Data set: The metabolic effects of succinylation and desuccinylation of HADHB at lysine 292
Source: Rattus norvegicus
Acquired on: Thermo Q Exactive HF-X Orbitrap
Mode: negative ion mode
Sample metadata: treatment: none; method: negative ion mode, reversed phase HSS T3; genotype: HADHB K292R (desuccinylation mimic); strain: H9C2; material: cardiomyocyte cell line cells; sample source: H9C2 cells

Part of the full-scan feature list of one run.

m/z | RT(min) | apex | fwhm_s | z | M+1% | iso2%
559.490 | 7.65 | 4.0e6 | 5 | 1 | 34 | 7
397.225 | 7.65 | 2.1e6 | 6 | 1 | 26 | -
392.194 | 7.65 | 1.5e6 | 8 | - | - | -
788.524 | 7.65 | 6.1e5 | 5 | - | - | -
157.086 | 7.65 | 5.6e5 | 26 | - | - | -
369.301 | 7.65 | 5.4e5 | 8 | - | - | -
794.500 | 7.65 | 4.6e5 | 7 | - | - | -
843.513 | 7.65 | 4.3e5 | 9 | - | - | -
537.486 | 7.66 | 9.3e5 | 6 | 1 | 47 | -
557.478 | 7.66 | 7.7e5 | 5 | - | - | -
593.306 | 7.66 | 7.6e5 | 8 | - | - | -
295.174 | 7.66 | 5.9e5 | 7 | - | - | -
309.279 | 7.66 | 5.3e5 | 6 | - | - | -
323.258 | 7.68 | 3.9e6 | 5 | 1 | 28 | -
279.269 | 7.68 | 2.2e6 | 4 | - | - | -
335.225 | 7.68 | 1.2e6 | 11 | - | - | -
344.244 | 7.68 | 8.7e5 | 8 | 1 | 31 | -
373.241 | 7.68 | 7.6e5 | 14 | - | - | -
333.229 | 7.68 | 4.8e5 | 4 | - | - | -
432.098 | 7.68 | 4.8e5 | 25 | - | - | -
587.019 | 7.68 | 4.4e5 | 8 | - | - | -
354.301 | 7.68 | 4.4e5 | 8 | - | - | -
397.331 | 7.69 | 5.3e5 | 11 | - | - | -
417.025 | 7.69 | 5.2e5 | 8 | - | - | -
408.171 | 7.69 | 5.1e5 | 5 | - | - | -
283.228 | 7.69 | 5.1e5 | 7 | - | - | -
299.258 | 7.70 | 4.2e6 | 5 | 1 | 22 | -
221.102 | 7.70 | 3.1e6 | 4 | - | - | -
303.232 | 7.70 | 2.1e6 | 5 | 1 | 26 | -
521.083 | 7.70 | 1.4e6 | 4 | 1 | 47 | -
523.071 | 7.70 | 1.4e6 | 10 | 1 | 40 | -
411.152 | 7.70 | 1.0e6 | 3 | - | - | -
557.062 | 7.70 | 9.4e5 | 5 | - | - | -
225.007 | 7.70 | 8.5e5 | 13 | - | - | -
558.058 | 7.70 | 4.7e5 | 4 | - | - | -
429.049 | 7.72 | 3.9e6 | 7 | 1 | 11 | 54
300.026 | 7.72 | 2.2e6 | 7 | - | - | -
427.052 | 7.72 | 2.2e6 | 8 | 1 | 19 | -
305.248 | 7.72 | 2.1e6 | 5 | 1 | 27 | -
399.268 | 7.72 | 1.8e6 | 5 | - | - | -
465.007 | 7.72 | 1.1e6 | 10 | - | - | -
581.102 | 7.72 | 9.7e5 | 5 | 1 | 45 | -
353.216 | 7.72 | 6.2e5 | 10 | - | - | -
559.056 | 7.72 | 6.1e5 | 7 | 1 | 55 | -
268.226 | 7.73 | 4.8e6 | 4 | - | - | -
379.199 | 7.73 | 3.2e6 | 8 | 1 | 23 | -
341.270 | 7.73 | 2.4e6 | 8 | - | - | -
375.184 | 7.73 | 1.6e6 | 5 | 1 | 31 | -
415.307 | 7.73 | 1.1e6 | 4 | - | - | -
269.232 | 7.73 | 8.5e5 | 4 | - | - | -
271.209 | 7.73 | 6.8e5 | 14 | - | - | -
581.049 | 7.73 | 6.3e5 | 5 | - | - | -
384.312 | 7.74 | 1.6e6 | 6 | 1 | 21 | -
310.221 | 7.74 | 1.5e6 | 4 | 1 | 31 | -
87.008 | 7.75 | 3.3e6 | 15 | - | - | -
201.956 | 7.75 | 9.5e5 | 13 | - | - | -
443.064 | 7.75 | 6.4e5 | 8 | - | - | -
363.183 | 7.75 | 6.0e5 | 4 | - | - | -
330.227 | 7.75 | 4.2e5 | 8 | - | - | -
107.043 | 7.77 | 1.8e6 | 4 | - | - | -
91.020 | 7.77 | 1.8e6 | 4 | - | - | -
381.249 | 7.77 | 1.1e6 | 15 | - | - | -
353.305 | 7.77 | 1.1e6 | 10 | 1 | 33 | -
327.289 | 7.77 | 5.4e5 | 4 | - | - | -
372.256 | 7.77 | 5.0e5 | 4 | - | - | -
402.300 | 7.77 | 4.3e5 | 3 | - | - | -
401.246 | 7.77 | 4.2e5 | 9 | - | - | -
387.162 | 7.78 | 4.7e6 | 4 | 1 | 27 | 42
335.153 | 7.78 | 4.2e6 | 4 | 1 | 29 | 10
339.325 | 7.78 | 4.2e6 | 9 | 1 | 24 | -
307.121 | 7.78 | 3.9e6 | 4 | 1 | 24 | 9
87.795 | 7.78 | 5.2e5 | 4 | - | - | -
113.023 | 7.78 | 4.5e5 | 13 | - | - | -
574.106 | 7.79 | 7.9e5 | 4 | - | - | -
234.976 | 7.79 | 7.8e5 | 13 | - | - | -
711.289 | 7.79 | 7.0e5 | 3 | - | - | -
268.236 | 7.79 | 6.6e5 | 5 | - | - | -
150.008 | 7.79 | 5.6e5 | 6 | - | - | -
441.217 | 7.79 | 5.5e5 | 4 | - | - | -
368.280 | 7.79 | 5.3e5 | 5 | - | - | -
746.169 | 7.79 | 4.5e5 | 4 | - | - | -
149.009 | 7.80 | 5.7e6 | 5 | - | - | -
314.078 | 7.80 | 5.0e6 | 4 | - | - | -
297.047 | 7.80 | 3.6e6 | 6 | 1 | 27 | -
719.148 | 7.80 | 3.2e6 | 5 | 1 | 69 | 93
571.112 | 7.80 | 2.9e6 | 4 | 1 | 52 | 83
315.074 | 7.80 | 2.7e6 | 4 | 1 | 26 | -
166.039 | 7.80 | 2.7e6 | 5 | - | - | -
93.000 | 7.80 | 2.6e6 | 4 | - | - | -
167.037 | 7.80 | 2.3e6 | 5 | - | - | -
225.061 | 7.80 | 1.4e6 | 6 | - | - | -
141.016 | 7.80 | 9.2e5 | 12 | - | - | -
233.154 | 7.80 | 5.7e5 | 11 | - | - | -
250.144 | 7.80 | 5.6e5 | 11 | - | - | -
491.340 | 7.80 | 4.7e5 | 7 | - | - | -
375.360 | 7.80 | 4.7e5 | 4 | - | - | -
183.004 | 7.82 | 1.3e6 | 14 | - | - | -
341.307 | 7.82 | 1.3e6 | 5 | - | - | -
368.317 | 7.83 | 6.8e5 | 6 | - | - | -
313.238 | 7.84 | 2.0e6 | 7 | - | - | -
381.336 | 7.84 | 8.6e5 | 5 | - | - | -
365.341 | 7.85 | 5.3e6 | 7 | 1 | 23 | -
242.176 | 7.85 | 1.9e6 | 5 | 1 | 14 | -
331.265 | 7.85 | 1.2e6 | 4 | - | - | -
157.122 | 7.85 | 8.4e5 | 5 | - | - | -
295.263 | 7.85 | 4.5e5 | 3 | - | - | -
303.232 | 7.87 | 1.5e6 | 5 | - | - | -
340.286 | 7.87 | 1.5e6 | 5 | - | - | -
115.039 | 7.87 | 9.9e5 | 14 | - | - | -
384.257 | 7.87 | 5.2e5 | 5 | - | - | -
574.489 | 7.87 | 5.2e5 | 27 | - | - | -
284.268 | 7.87 | 4.4e5 | 16 | - | - | -
243.010 | 7.87 | 4.2e5 | 14 | - | - | -
131.035 | 7.88 | 4.1e6 | 3 | - | - | -
132.055 | 7.88 | 2.2e6 | 2 | - | - | -
120.056 | 7.88 | 2.2e6 | 2 | - | - | -
171.067 | 7.88 | 2.0e6 | 8 | - | - | -
118.040 | 7.88 | 2.0e6 | 2 | - | - | -
407.248 | 7.88 | 1.8e6 | 6 | - | - | -
411.151 | 7.88 | 1.7e6 | 2 | 1 | 40 | -
121.051 | 7.88 | 1.3e6 | 3 | - | - | -
163.062 | 7.88 | 8.8e5 | 5 | - | - | -
143.035 | 7.88 | 6.6e5 | 3 | - | - | -
187.061 | 7.88 | 4.4e5 | 11 | - | - | -
354.265 | 7.89 | 1.5e6 | 5 | - | - | -
422.224 | 7.89 | 8.8e5 | 5 | - | - | -
313.275 | 7.90 | 4.0e6 | 7 | 1 | 23 | -
448.274 | 7.90 | 1.2e6 | 7 | - | - | -
585.023 | 7.90 | 1.0e6 | 8 | - | - | -
425.363 | 7.90 | 6.2e5 | 9 | - | - | -
820.522 | 7.90 | 4.2e5 | 11 | - | - | -
323.258 | 7.92 | 3.2e6 | 5 | 1 | 23 | -
311.259 | 7.92 | 3.2e6 | 5 | - | - | -
309.243 | 7.92 | 2.6e6 | 4 | - | - | -
406.244 | 7.92 | 2.3e6 | 6 | - | - | -
472.347 | 7.92 | 2.2e6 | 12 | 1 | 31 | -
279.269 | 7.92 | 1.4e6 | 3 | - | - | -
362.284 | 7.92 | 1.2e6 | 5 | - | - | -
865.500 | 7.92 | 9.5e5 | 8 | - | - | -
750.531 | 7.92 | 8.9e5 | 5 | - | - | -
419.021 | 7.92 | 8.7e5 | 13 | - | - | -
546.419 | 7.92 | 8.5e5 | 7 | - | - | -
543.408 | 7.92 | 8.4e5 | 6 | - | - | -
353.269 | 7.92 | 7.7e5 | 4 | - | - | -
354.246 | 7.92 | 7.4e5 | 6 | - | - | -
484.274 | 7.92 | 5.9e5 | 7 | - | - | -
510.291 | 7.92 | 5.8e5 | 11 | - | - | -
479.356 | 7.92 | 5.5e5 | 20 | - | - | -
673.090 | 7.92 | 4.9e5 | 38 | - | - | -
770.511 | 7.92 | 4.3e5 | 6 | - | - | -
337.311 | 7.93 | 6.1e6 | 4 | 1 | 30 | -
355.158 | 7.93 | 4.8e6 | 4 | 1 | 30 | -
446.331 | 7.93 | 4.5e6 | 13 | 1 | 26 | -
315.254 | 7.93 | 3.9e6 | 6 | 1 | 27 | -
291.210 | 7.93 | 3.4e6 | 5 | 1 | 15 | 45
269.211 | 7.93 | 3.3e6 | 7 | 1 | 18 | -
369.302 | 7.93 | 1.9e6 | 4 | - | - | -
722.128 | 7.93 | 1.7e6 | 7 | - | - | -
152.001 | 7.93 | 1.5e6 | 10 | - | - | -
381.230 | 7.93 | 1.3e6 | 3 | - | - | -
356.264 | 7.93 | 1.1e6 | 5 | - | - | -
356.226 | 7.93 | 1.1e6 | 9 | - | - | -
327.289 | 7.93 | 1.1e6 | 6 | - | - | -
793.503 | 7.93 | 1.0e6 | 11 | - | - | -
375.258 | 7.93 | 9.5e5 | 23 | - | - | -
794.500 | 7.93 | 9.1e5 | 11 | - | - | -
475.365 | 7.93 | 9.0e5 | 6 | - | - | -
416.284 | 7.93 | 8.6e5 | 13 | - | - | -
379.262 | 7.93 | 8.4e5 | 3 | - | - | -
745.502 | 7.93 | 6.6e5 | 11 | - | - | -
506.171 | 7.93 | 6.5e5 | 14 | - | - | -
443.149 | 7.93 | 6.5e5 | 11 | - | - | -
397.331 | 7.93 | 6.3e5 | 8 | - | - | -
367.284 | 7.93 | 5.0e5 | 8 | - | - | -
431.032 | 7.93 | 5.0e5 | 14 | - | - | -
337.275 | 7.94 | 2.9e6 | 8 | 1 | 20 | -
401.272 | 7.94 | 1.6e6 | 11 | - | - | -
166.017 | 7.94 | 1.2e6 | 7 | - | - | -
268.228 | 7.94 | 1.0e6 | 5 | - | - | -
374.133 | 7.94 | 8.9e5 | 5 | - | - | -
293.284 | 7.94 | 8.7e5 | 3 | - | - | -
329.268 | 7.94 | 8.6e5 | 4 | - | - | -
325.207 | 7.94 | 5.8e5 | 7 | - | - | -
112.936 | 7.94 | 5.4e5 | 7 | - | - | -
116.923 | 7.94 | 5.3e5 | 7 | - | - | -
131.035 | 7.95 | 4.4e6 | 4 | - | - | -
83.024 | 7.95 | 1.8e6 | 6 | - | - | -
354.302 | 7.95 | 8.2e5 | 6 | - | - | -
326.277 | 7.95 | 8.0e5 | 5 | - | - | -
421.019 | 7.95 | 6.3e5 | 10 | - | - | -
159.030 | 7.95 | 5.1e5 | 8 | - | - | -
145.050 | 7.97 | 5.3e6 | 4 | - | - | -
373.296 | 7.97 | 1.3e6 | 4 | - | - | -
351.249 | 7.97 | 1.1e6 | 3 | - | - | -
283.111 | 7.97 | 9.6e5 | 11 | - | - | -
455.212 | 7.97 | 5.4e5 | 5 | - | - | -
489.278 | 7.98 | 5.6e6 | 11 | 1 | 33 | 10
572.483 | 7.98 | 3.7e6 | 11 | 1 | 41 | 38
355.284 | 7.98 | 2.7e6 | 6 | 1 | 28 | -
341.305 | 7.98 | 1.1e6 | 5 | - | - | -
